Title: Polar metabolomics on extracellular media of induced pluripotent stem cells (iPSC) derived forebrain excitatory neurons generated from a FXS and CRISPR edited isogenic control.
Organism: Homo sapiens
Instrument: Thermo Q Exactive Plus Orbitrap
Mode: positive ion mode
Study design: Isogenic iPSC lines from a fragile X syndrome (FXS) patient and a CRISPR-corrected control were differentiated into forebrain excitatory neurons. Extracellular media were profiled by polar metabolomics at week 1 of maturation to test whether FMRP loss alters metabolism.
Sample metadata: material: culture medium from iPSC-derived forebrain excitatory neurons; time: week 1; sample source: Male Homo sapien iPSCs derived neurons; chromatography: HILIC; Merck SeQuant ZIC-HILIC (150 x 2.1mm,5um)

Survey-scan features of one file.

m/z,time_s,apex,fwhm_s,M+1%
73.077,321,1.1e6,20,-
130.159,321,9.6e5,24,-
97.076,321,8.7e5,16,7
95.061,321,8.2e5,24,-
72.081,321,6.4e5,29,6
74.097,324,4.9e6,11,-
90.092,325,1.0e6,13,-
217.154,325,6.3e5,14,10
168.069,327,2.0e6,27,-
213.098,327,1.6e6,54,-
139.119,327,1.4e6,14,-
95.061,327,1.0e6,14,-
194.085,328,1.1e6,34,10
92.111,328,6.0e5,13,-
124.087,330,3.3e6,10,8
190.107,330,5.9e5,26,12
136.062,331,2.5e6,10,-
168.077,331,1.6e6,14,8
533.124,331,8.5e5,10,-
118.086,332,1.6e7,39,-
975.383,332,5.6e5,30,36
534.122,332,5.1e5,16,-
124.087,334,3.2e6,7,9
450.193,334,1.3e6,11,18
284.163,334,9.1e5,17,-
198.087,337,3.0e6,16,12
99.091,337,6.5e5,10,-
239.146,338,1.3e6,14,-
239.141,340,8.9e5,10,-
477.169,340,7.4e5,20,-
239.093,341,6.1e6,23,-
204.123,341,1.1e6,13,-
953.401,341,8.2e5,14,45
86.097,342,1.6e8,7,5
477.204,342,1.2e8,18,18
715.303,342,4.2e6,17,33
132.096,342,1.0e6,13,-
239.106,344,1.1e9,20,8
370.200,344,1.8e7,16,16
240.104,344,6.1e6,16,-
